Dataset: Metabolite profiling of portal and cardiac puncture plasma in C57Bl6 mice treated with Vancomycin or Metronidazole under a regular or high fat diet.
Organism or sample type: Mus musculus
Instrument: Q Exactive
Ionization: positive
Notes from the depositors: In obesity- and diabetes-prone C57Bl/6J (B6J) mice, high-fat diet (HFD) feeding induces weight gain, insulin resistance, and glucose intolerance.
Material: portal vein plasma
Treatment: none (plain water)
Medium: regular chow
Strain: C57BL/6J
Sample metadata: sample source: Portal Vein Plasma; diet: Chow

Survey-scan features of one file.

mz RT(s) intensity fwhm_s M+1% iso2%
556.401 139 3.8e5 2 28 -
559.170 139 3.8e5 2 38 -
191.127 139 3.3e5 2 - -
259.236 139 2.7e5 2 - -
244.189 139 3.7e6 2 13 -
153.090 139 2.4e6 2 9 -
105.090 139 8.3e5 3 - -
224.184 139 5.8e5 3 - -
217.161 139 5.3e5 4 - -
166.085 139 5.0e5 2 - -
386.226 139 2.4e5 2 - -
207.158 139 3.5e6 3 11 13
226.179 139 2.7e6 2 17 -
246.058 139 1.1e6 2 15 -
198.184 139 7.7e5 116 15 -
131.106 139 4.0e5 3 - -
452.392 139 3.6e5 3 31 -
346.145 139 2.5e5 2 - -
345.142 139 2.2e5 2 - -
333.142 140 3.0e6 5 - -
382.277 140 8.2e5 3 21 -
230.174 140 6.3e5 3 16 -
232.068 140 5.6e5 4 - -
200.163 140 5.5e5 2 - -
253.052 140 5.4e5 3 - -
538.428 140 4.8e5 3 27 -
263.147 140 4.8e5 3 - -
438.376 140 4.7e5 3 21 -
343.185 140 3.0e5 2 - -
377.168 140 2.5e5 3 - -
184.096 140 2.3e5 3 - -
176.127 140 2.3e5 3 - -
73.064 140 2.3e5 3 - -
212.163 140 5.3e5 2 - -
266.137 140 2.4e5 9 - -
159.101 140 7.3e5 4 14 -
370.059 140 5.9e5 2 - -
189.063 140 2.4e5 4 - -
410.344 140 1.3e6 5 29 -
210.111 140 3.9e5 5 - -
152.106 140 2.5e5 2 - -
510.397 141 1.0e6 4 37 8
233.075 141 3.4e5 4 - -
244.225 141 3.2e5 3 - -
342.064 141 1.7e6 4 - -
217.055 141 6.3e5 8 - -
139.075 141 1.4e6 3 8 -
186.148 141 3.3e5 10 - -
379.302 142 1.1e6 5 24 -
198.148 142 5.1e5 6 - -
203.076 142 4.7e5 6 - -
128.045 142 3.1e5 6 - -
274.076 142 1.2e6 6 10 -
343.068 142 2.3e5 3 - -
371.255 142 1.9e6 4 25 3
302.230 142 1.2e6 6 19 -
191.106 142 1.1e6 3 12 -
216.158 142 1.0e6 7 - -
452.334 142 6.5e5 4 40 -
242.210 142 5.5e5 6 - -
429.258 142 4.7e5 6 - -
212.091 142 3.3e5 6 - -
362.140 142 2.7e5 11 - -
325.037 142 2.3e5 3 - -
407.276 142 3.3e6 5 27 5
174.050 142 6.3e5 9 - -
401.284 142 2.2e5 5 - -
361.137 143 1.3e6 9 - -
483.369 143 7.0e5 6 15 -
335.234 143 4.2e5 5 - -
135.101 143 3.9e5 108 - -
149.026 143 5.8e5 7 - -
482.366 144 2.5e6 6 - -
357.276 144 5.7e5 4 27 -
172.132 144 8.7e5 6 11 -
382.313 144 3.6e5 8 - -
270.204 146 3.0e5 5 - -
288.215 146 2.0e6 5 17 -
202.143 146 6.5e5 11 - -
184.132 146 5.9e5 8 - -
223.987 146 3.6e5 63 - -
137.070 146 2.6e5 5 - -
683.127 147 2.7e5 7 - -
391.281 148 3.0e6 8 29 -
373.271 148 2.9e6 9 25 4
454.334 148 5.1e5 8 - -
355.260 148 8.2e5 10 27 -
431.274 148 4.5e5 7 - -
682.121 148 3.0e5 7 - -
256.189 149 4.0e5 8 16 -
240.143 149 3.1e5 13 - -
223.116 149 3.5e5 12 - -
162.054 149 2.3e5 7 - -
274.199 149 1.7e6 7 15 -
216.194 149 1.2e6 6 - -
288.251 149 2.2e5 6 18 -
269.184 150 5.0e5 23 - -
132.101 150 3.3e6 17 - -
156.101 150 1.4e6 17 - -
259.061 150 4.9e5 7 - -
128.106 150 3.8e5 18 - -
170.117 150 8.3e5 11 13 -
146.059 151 5.7e5 7 11 -
133.105 151 2.2e5 17 - -
251.184 152 3.9e5 14 - -
426.304 152 5.9e5 12 - -
582.454 152 2.4e5 12 - -
86.096 153 5.1e5 18 - -
188.127 153 3.8e5 11 - -
332.252 154 6.9e5 17 - -
288.198 154 1.7e6 17 - -
171.075 154 8.4e5 14 - -
242.173 154 7.3e5 11 - -
178.093 154 2.5e5 8 - -
177.090 155 2.2e6 8 - -
288.079 156 4.0e5 9 12 -
247.053 156 1.6e6 9 - -
260.184 156 6.2e5 11 - -
172.071 159 2.1e6 11 6 -
151.005 159 7.2e5 15 - -
554.422 159 6.2e5 15 - -
713.060 159 5.0e5 49 10 -
444.054 159 2.8e5 49 - -
709.066 159 2.3e5 48 - -
244.062 159 2.2e5 45 - -
214.142 159 2.6e5 24 - -
193.142 160 9.4e5 14 - -
223.025 160 5.5e5 16 - -
715.058 160 4.4e5 48 - -
526.392 160 2.1e6 17 - -
454.371 160 6.4e5 15 31 -
338.047 160 5.0e5 47 - -
340.045 160 3.9e5 48 - -
147.043 160 2.4e5 13 - -
717.055 160 2.4e5 49 - -
468.386 161 2.5e5 15 31 -
228.158 161 6.2e5 13 15 -
711.063 161 4.2e5 48 - -
250.986 161 3.2e5 41 - -
442.361 163 3.2e5 16 - -
246.168 163 2.6e5 15 - -
527.395 164 5.8e5 17 - -
336.051 164 2.5e5 48 - -
194.080 164 1.1e6 12 10 -
284.168 164 4.2e5 19 - -
200.127 165 4.0e5 15 - -
234.086 166 5.1e5 16 13 -
259.187 166 3.4e5 10 - -
499.054 166 2.2e5 50 - -
426.339 167 2.3e5 16 - -
186.111 167 3.4e5 14 - -
243.096 168 5.8e5 19 - -
233.090 169 1.4e6 12 - -
128.053 169 3.5e5 18 - -
74.060 169 7.3e5 11 - -
139.075 169 2.7e5 12 - -
247.106 170 2.4e6 14 13 -
217.055 170 1.2e6 16 8 -
130.064 170 2.6e5 12 - -
294.138 170 2.6e5 13 - -
174.112 170 4.7e5 14 - -
144.981 171 2.2e5 1 - -
174.050 172 9.3e5 16 - -
165.111 172 3.6e5 16 - -
446.051 172 3.2e5 48 - -
267.096 172 3.1e5 17 - -
181.052 172 7.7e5 17 - -
237.168 172 6.0e5 18 - -
498.361 172 4.7e5 19 - -
160.096 173 3.0e5 13 - -
139.038 173 2.5e5 18 - -
144.981 174 5.6e5 1 - -
146.979 174 3.3e5 2 - -
210.111 175 2.9e5 13 14 -
221.120 175 5.8e5 20 11 -
337.173 175 3.7e5 18 - -
137.070 175 3.6e5 9 - -
470.329 176 6.9e5 19 - -
76.272 176 4.3e5 1 - -
117.054 176 5.1e5 6 - -
74.096 177 7.5e5 1 - -
106.064 177 6.6e5 12 - -
99.043 178 3.2e5 20 - -
158.080 178 2.7e5 12 - -
117.054 179 5.8e5 3 8 -
179.127 180 9.6e5 19 - -
76.272 180 5.3e5 4 - -
76.271 180 3.7e5 5 - -
262.036 180 2.4e5 12 - -
74.096 180 7.7e5 4 - -
81.033 180 3.4e5 18 - -
114.037 181 3.3e5 20 - -
74.096 182 7.5e5 4 - -
144.981 182 2.5e5 1 - -
86.096 182 3.5e5 6 - -
160.132 183 3.3e5 17 9 -
347.121 183 1.0e6 20 - -
245.075 183 1.8e6 21 - -
428.325 183 6.0e5 22 - -
91.021 183 2.8e5 11 - -
